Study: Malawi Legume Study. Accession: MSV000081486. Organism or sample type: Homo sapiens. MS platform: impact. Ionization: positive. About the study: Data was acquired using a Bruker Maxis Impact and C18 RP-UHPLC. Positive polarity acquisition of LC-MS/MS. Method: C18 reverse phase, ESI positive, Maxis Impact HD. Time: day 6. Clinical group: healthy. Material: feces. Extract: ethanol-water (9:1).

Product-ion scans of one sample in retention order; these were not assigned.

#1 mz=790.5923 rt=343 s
vs [70-100%]: m/z 790.5853
s [30-70%]: m/z 168.0373
m [10-30%]: m/z 788.4780	773.2554	761.0369	758.1294	747.0079	739.1269	711.1515	674.9226	628.7297	622.4469	621.4209	589.7963	585.8745	572.3512	560.8743	531.2354	522.0064	501.2265	474.8987	423.1140	343.9247	340.8550	334.0852	332.9948	316.9345	286.0298	184.0724	170.0804	164.9180	161.0019	151.0032	147.0049	123.0483	117.0729

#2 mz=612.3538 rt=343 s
vs [70-100%]: m/z 313.2754
s [30-70%]: m/z 532.3036	188.0920
m [10-30%]: m/z 598.3350	581.3260	580.3315	576.3239	514.2938	314.2809	152.0685	140.0693	122.0600
w [0-10%]: m/z 610.2277	594.3439	577.3393	576.4158	536.0958	533.3174	529.3221	528.2858	527.2729	472.1147	450.3063	328.9999	311.2552	294.0757	276.0620	251.1276	202.0258	189.0854	155.0106	114.0530	96.0409	95.8587	94.0646	81.0332

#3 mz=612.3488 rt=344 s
vs [70-100%]: m/z 313.2729	188.0921
s [30-70%]: m/z 532.3029	122.0593
m [10-30%]: m/z 612.3460	598.3292	580.3303	558.3179	528.3029	514.2994	314.2679	206.1048	170.0787	152.0705	140.0694
w [0-10%]: m/z 609.3878	594.3222	580.2899	576.3278	572.6235	542.3080	529.3053	528.6796	384.8839	330.1708	315.1621	313.2067	294.0728	276.0647	271.0016	220.0392	202.0285	195.0298	142.9394	126.0537	124.0772

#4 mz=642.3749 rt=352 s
vs [70-100%]: m/z 340.2919	339.2862
s [30-70%]: m/z 558.3156	188.0900	170.0826	140.0725	122.0598
m [10-30%]: m/z 638.9978	624.3535	611.7123	608.3361	607.3282	606.3326	605.8486	590.3320	587.9265	557.2928	557.1788	555.3026	539.0186	488.1460	466.3662	402.1644	392.0414	383.0110	304.0868	286.0646	220.1221	213.9696	179.0136	159.1152	145.0485	137.1349	126.0316	124.9358	124.0791

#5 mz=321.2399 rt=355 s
vs [70-100%]: m/z 321.2379
w [0-10%]: m/z 319.2264	282.0074	263.1025	258.0085	250.9502	243.2339	215.9912	193.0811	193.0558

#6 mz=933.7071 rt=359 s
vs [70-100%]: m/z 635.4544	355.2163
s [30-70%]: m/z 636.4636	337.2059
m [10-30%]: m/z 356.2202
w [0-10%]: m/z 637.4687	634.3382	633.2126	614.8563	525.9792	509.2043	487.9578	476.2667	436.1834	433.2306	378.2266	374.2314	374.1660	373.2304	359.2100	356.1352	354.2782	343.2189	338.3549	338.2084	319.1953	319.1614	284.1000	280.1425	275.1094	261.1032	243.0848	231.0607	225.0773	161.9575	111.0784

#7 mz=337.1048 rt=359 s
vs [70-100%]: m/z 337.1044
w [0-10%]: m/z 335.2558	335.2207	335.1033	320.3014	319.1942	306.7696	303.1522	295.9350	291.9911	291.2057	290.0861	271.7460	271.0968	269.0806	267.1252	261.1039	231.8203	221.0771	192.0735	177.0218	176.0789	156.0801	125.0338	120.0806

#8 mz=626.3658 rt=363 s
vs [70-100%]: m/z 623.0333
m [10-30%]: m/z 624.0356	188.0907
w [0-10%]: m/z 626.3679	624.3279	622.0070	563.0360	543.3340	542.3216	541.0015	498.2598	477.9854	476.9960	476.0013	455.9797	409.9864	393.9762	392.9903	373.9586	329.9418	327.2938	316.9419	309.9514	291.9381	290.9232	267.9470	249.9159	246.9223	245.9386	243.9481	225.0258	220.0335	197.9939	186.9040	170.0781	122.0611

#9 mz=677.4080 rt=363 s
vs [70-100%]: m/z 631.4088	365.1346
s [30-70%]: m/z 675.5611	538.5164	536.5017	499.9824	479.2664	455.1846	318.1459	294.2873	210.0786	184.0762	150.1339
m [10-30%]: m/z 674.4620	661.5307	657.8528	573.3286	549.0276	536.5540	498.2695	496.7458	473.8647	430.1623	425.2173	396.9916	369.8029	359.1912	353.3196	336.2933	304.8535	290.0464	269.0573	234.9443	204.0715	157.0005	141.0644

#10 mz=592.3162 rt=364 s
vs [70-100%]: m/z 301.1559
s [30-70%]: m/z 343.1642	303.1745	180.1006
m [10-30%]: m/z 592.3135	553.0602	467.2359	466.2384	344.1731	302.1643	301.1158	271.1588	159.0359
w [0-10%]: m/z 589.3184	576.2598	531.3226	506.5420	498.0289	479.1013	445.3425	433.1525	429.3340	360.1575	347.1993	339.3041	316.9844	305.9880	300.1371	243.1478	223.0967	213.1287	194.9298	178.0861	124.0755	120.0774	104.0109

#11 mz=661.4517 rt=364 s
vs [70-100%]: m/z 661.4461
m [10-30%]: m/z 485.2364	459.2593
w [0-10%]: m/z 652.8961	638.3275	617.1337	600.7780	590.3513	563.3469	538.2646	528.2419	523.4656	518.2895	497.8657	462.9940	449.1860	440.2499	432.8960	430.2470	411.1884	405.0130	384.2880	366.9287	351.1964	334.9241	333.8946	319.2321	289.9232	282.2809	276.9057	264.2712	229.1541	181.9398	168.8553	117.0860	83.0757

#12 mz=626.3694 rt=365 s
vs [70-100%]: m/z 623.0308
s [30-70%]: m/z 624.0266
m [10-30%]: m/z 542.3335	541.0104
w [0-10%]: m/z 626.3672	624.0889	623.3279	622.0319	590.3495	559.0097	542.0242	540.9741	478.9826	477.9968	476.9973	456.9854	455.9880	395.9675	393.9727	332.9591	331.9548	294.0726	289.9463	287.9651	269.9385	267.9419	250.9100	247.9304	245.9389	244.9298	243.9426	220.0367	207.8178	204.9740	169.0017	106.0673

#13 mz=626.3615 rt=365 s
vs [70-100%]: m/z 623.0332
s [30-70%]: m/z 624.0328
m [10-30%]: m/z 542.3284	541.0115	245.9365
w [0-10%]: m/z 626.3619	624.3206	623.9803	622.8641	622.0254	609.3865	590.3439	559.0225	542.2871	542.0053	476.9947	456.9820	413.9803	393.9735	373.9462	331.9604	323.7104	287.9508	276.0653	274.9290	266.9434	247.9327	246.9267	226.0023	212.9187	204.9708	189.0970	188.0907	152.0748	123.0666	122.0599

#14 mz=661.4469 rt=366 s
vs [70-100%]: m/z 627.0157	376.0310	267.1125	149.0968
s [30-70%]: m/z 659.4300	659.3600	646.6479	585.3943	572.2305	570.0413	563.8342	549.5460	524.4607	523.4900	522.5146	515.3028	471.2263	446.0637	415.1773	383.2585	371.2547	345.1850	334.3488	315.1040	281.9433	277.2127	232.9136	229.1558	227.2016	217.9771	177.9562	156.9774	147.1122

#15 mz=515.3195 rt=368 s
vs [70-100%]: m/z 515.3202
s [30-70%]: m/z 459.2484
w [0-10%]: m/z 513.8160	513.4725	511.0040	499.3666	498.3363	486.1051	460.2602	459.1674	421.2740	415.2571	395.8003	395.7195	393.2209	371.1389	355.2096	314.2824	313.2711	275.1570	264.2658	259.0810	245.1463	245.1046	203.0553	198.9636	192.1031	156.0343	154.9849	140.0699	136.9312	107.0789	104.1074	104.0537	95.0862	86.0935

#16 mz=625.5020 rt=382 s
vs [70-100%]: m/z 622.0290
m [10-30%]: m/z 623.0295	325.2363	323.2552
w [0-10%]: m/z 558.0174	540.0057	477.9915	475.9955	455.9828	415.9725	413.9765	393.9720	351.9592	333.9483	331.9547	329.9579	326.2393	324.2619	311.9445	309.9532	290.9282	289.9411	288.9353	287.9467	274.9319	269.9360	267.9424	248.9167	247.9344	246.9203	245.9379	243.9409	229.9210	212.9169	204.9739	182.9693

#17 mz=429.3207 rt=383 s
vs [70-100%]: m/z 429.3187
m [10-30%]: m/z 427.1225
w [0-10%]: m/z 427.3145	405.2114	371.1757	357.2413	345.2268	335.1846	326.2546	320.1794	308.2676	285.8954	285.1694	274.9363	262.9348	260.0607	252.2092	243.1036	240.1824	219.2148	218.9332	193.0943	176.9714	165.0874	147.0777	139.0717	95.0871	85.0299

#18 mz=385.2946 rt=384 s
vs [70-100%]: m/z 385.2947
m [10-30%]: m/z 303.1908	84.0792
w [0-10%]: m/z 357.2236	342.1464	327.1835	296.0191	283.0739	255.2172	233.1733	205.0586	184.0786	183.1730	169.0336	163.1492	149.0067	148.0570	144.9872	139.1420	131.9772	99.0447

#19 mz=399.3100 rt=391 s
vs [70-100%]: m/z 399.3076
m [10-30%]: m/z 85.0272
w [0-10%]: m/z 397.3865	397.2946	392.7500	390.2565	382.3677	377.2200	372.2475	358.1712	357.1140	354.1700	343.2202	341.2770	337.1036	313.2808	313.1994	311.3082	299.1666	297.2473	297.1664	264.2737	239.2292	213.0791	199.0698	197.1160	161.0926	159.0063	147.0792	143.0464	113.9620	97.1005	97.0625	85.0166	83.0840

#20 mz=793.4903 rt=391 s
vs [70-100%]: m/z 793.4993
m [10-30%]: m/z 747.4922
w [0-10%]: m/z 791.5354	791.4109	775.3564	749.4877	748.4731	724.9941	705.3917	699.9449	690.4340	623.2770	604.1513	541.8696	529.1339	514.2830	507.9194	485.0523	473.2491	455.1371	415.0647	399.1599	370.9720	338.1147	337.1082	332.1248	328.0462	314.7945	313.2704	300.1422	227.1747	205.0786	195.9718	178.1176	155.1802	124.9911

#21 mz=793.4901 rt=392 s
vs [70-100%]: m/z 793.4940
m [10-30%]: m/z 790.5552	789.5430	337.1039
w [0-10%]: m/z 791.5710	791.1055	790.4559	747.4744	737.5256	695.2133	690.4531	677.3674	677.0129	607.1584	539.5351	503.7834	478.2878	449.2806	443.2519	426.1994	374.8823	352.1368	338.1165	337.0717	318.9204	311.8387	299.1402	294.9659	283.0108	221.1465	141.9587	140.0676	137.0930	133.0859	123.0799	87.0471

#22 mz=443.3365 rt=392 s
vs [70-100%]: m/z 443.3366
m [10-30%]: m/z 109.1014
w [0-10%]: m/z 441.3713	441.2160	438.2984	423.3656	416.9200	404.3150	359.8275	317.2130	299.1628	274.2115	269.0366	268.2158	267.1021	247.2075	229.1942	222.8672	221.1617	210.1212	201.1696	195.9677	193.1262	189.1605	189.0587	187.1489	174.0270	168.0427	158.0837	147.1191	135.1091	133.1011	131.0739	93.0720	85.0216	83.0867

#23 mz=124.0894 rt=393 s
vs [70-100%]: m/z 124.0855
w [0-10%]: m/z 96.0810

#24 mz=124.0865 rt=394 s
vs [70-100%]: m/z 124.0871
w [0-10%]: m/z 84.9608

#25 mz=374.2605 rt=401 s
vs [70-100%]: m/z 374.2554
s [30-70%]: m/z 338.2777	337.1969	263.2346	87.9764
m [10-30%]: m/z 358.0286	355.3131	354.2455	338.2039	331.1326	299.1709	258.8563	258.1936	246.2291	245.2342	244.1519	243.1441	235.1112	207.1719	199.1204	195.1271	184.1217	179.1425	167.0219	163.1494	161.0634	137.1348	131.0024	121.0954	121.0332	118.0477	112.0238	109.0958	105.0066	95.0840	76.9933

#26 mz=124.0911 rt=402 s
vs [70-100%]: m/z 83.0620
s [30-70%]: m/z 84.0533

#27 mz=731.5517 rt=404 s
vs [70-100%]: m/z 377.2672
m [10-30%]: m/z 378.2705	184.0750
w [0-10%]: m/z 728.4941	728.4474	712.3085	611.3251	555.8743	551.9088	551.4036	524.2719	518.1463	484.0269	395.1823	394.2285	392.8835	391.2619	379.2718	377.2036	377.1508	376.4032	376.1760	375.2323	374.2507	363.1682	341.3066	337.2047	337.1479	268.1087	203.1365	185.1277	185.0772	148.0161	140.0681	87.0433	80.9442

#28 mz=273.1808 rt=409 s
vs [70-100%]: m/z 273.1810
m [10-30%]: m/z 231.2201	230.2215	84.0792	81.0735
w [0-10%]: m/z 230.1359	212.2204	205.0556	190.0922	158.9998	152.0153	140.0615	135.1193	132.0533	112.1189	80.9461

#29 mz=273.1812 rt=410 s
vs [70-100%]: m/z 273.1812
m [10-30%]: m/z 248.2269	230.2214
w [0-10%]: m/z 266.9110	255.1301	244.1229	231.2145	231.1250	231.0861	230.1443	229.1840	229.0906	215.0892	211.2000	189.1109	148.0883	125.0917	118.0905	110.1090	98.1055	97.1053	85.0209

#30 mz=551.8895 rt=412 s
vs [70-100%]: m/z 427.0108	244.1648	175.1315	117.0877
s [30-70%]: m/z 550.3290	543.4233	525.9601	513.0165	499.8769	497.2871	495.2229	494.2753	488.2974	468.1163	407.1669	406.7875	371.1057	370.2299	365.2635	331.1613	325.8388	316.9456	283.2031	243.1481	240.1490	238.9062	215.1459	210.1124	195.0648	185.9956	177.1259	130.0766	97.0633	81.0305
m [10-30%]: m/z 395.2928	148.9807

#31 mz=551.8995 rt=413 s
vs [70-100%]: m/z 215.1470	175.1333
s [30-70%]: m/z 550.3066	331.2237	253.9391	184.0752	120.0827	117.0878
m [10-30%]: m/z 549.4811	549.4104	532.8921	521.1266	512.0070	501.1079	491.3462	479.1194	435.2450	430.2979	430.0372	427.2796	379.2054	363.1962	341.3273	333.0503	319.1358	280.2337	276.9220	240.2482	238.0522	207.9904	196.8732	186.1255	157.1068	145.1224	133.1050	124.0719

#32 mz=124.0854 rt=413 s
vs [70-100%]: m/z 124.0869
w [0-10%]: m/z 84.9596	83.0563

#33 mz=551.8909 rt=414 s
vs [70-100%]: m/z 184.0771	81.0300
s [30-70%]: m/z 549.3702	506.8737	480.4310	473.3434	411.2762	397.0905	351.3076	327.2168	291.2169	274.7127	233.1699	140.9080	124.0477	117.0907	108.9476	97.0999
m [10-30%]: m/z 550.3111	549.3091	537.0055	398.2074	393.2853	341.3023	337.1547	337.0837	275.2360	216.9175	213.9798	185.9934	175.1319	165.0979	140.0707	129.0996	123.0479	115.0914

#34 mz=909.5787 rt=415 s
vs [70-100%]: m/z 909.5804
m [10-30%]: m/z 906.6625	905.6179	863.5700	634.3906	334.9027
w [0-10%]: m/z 906.9930	906.6177	866.5872	853.5125	852.7958	806.5432	783.1053	760.7112	756.2609	749.4525	747.0951	703.9447	694.9662	645.8197	637.2923	545.3557	535.2767	486.2419	468.3300	446.8948	360.9628	337.1072	331.2036	323.1153	321.9231	284.1611	254.0498	207.8851	198.0829	89.0565

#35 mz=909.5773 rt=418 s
vs [70-100%]: m/z 909.5726
m [10-30%]: m/z 863.5562	532.3605	207.2455	87.0433
w [0-10%]: m/z 906.6803	906.4013	905.6264	905.5635	864.5750	864.5245	823.6667	817.5579	781.0243	764.5041	763.5086	696.2541	649.0667	630.5186	598.2797	593.9615	575.3881	518.3036	491.1963	461.2659	454.2164	426.1392	365.0905	341.1795	311.1855	284.2910	283.0205	203.1273	203.0068	195.9702	173.1221

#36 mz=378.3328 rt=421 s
vs [70-100%]: m/z 378.3380
w [0-10%]: m/z 367.7781	336.1901	335.2869	332.3001	329.1935	321.2322	277.1720	271.2453	249.1470

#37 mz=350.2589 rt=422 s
vs [70-100%]: m/z 313.2781
s [30-70%]: m/z 350.2621	239.2397
m [10-30%]: m/z 331.2868	331.2168	314.2726	240.2429	231.1478	149.0146	123.1180	112.0266	85.1029
w [0-10%]: m/z 348.1365	344.1971	332.2118	328.2256	315.2776	314.2071	313.2101	301.1957	258.2487	251.1165	223.0335	195.1045	164.0219	145.0162	137.1363	109.0988	99.1141	95.0899	93.0725	89.0587	84.0914	83.0739	82.0737	81.0767

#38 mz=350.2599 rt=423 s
vs [70-100%]: m/z 313.2728	239.2419
s [30-70%]: m/z 350.2615	331.2850	331.2168	313.2065	240.2434	121.0349
m [10-30%]: m/z 332.1234	331.1882	314.2753	314.2082	300.1772	293.1304	258.2589	255.0868	241.2419	240.2704	239.1952	236.1370	233.0815	231.8422	223.0555	156.1841	154.1650	131.0038	129.0614	86.1048	75.0243

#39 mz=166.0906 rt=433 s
vs [70-100%]: m/z 124.0881
m [10-30%]: m/z 143.9974	125.0738
w [0-10%]: m/z 149.0677	148.0868	124.0440	108.0051	107.0734	84.9576

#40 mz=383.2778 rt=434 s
vs [70-100%]: m/z 383.2752
w [0-10%]: m/z 381.2957	381.2606	379.8806	367.3349	367.2085	340.0483	338.0905	325.2168	324.3281	309.2823	291.2700	261.1469	254.9707	254.9467	241.2010	229.1717	227.0902	203.1229	179.1087	179.0649	140.0663	125.0809	103.0533
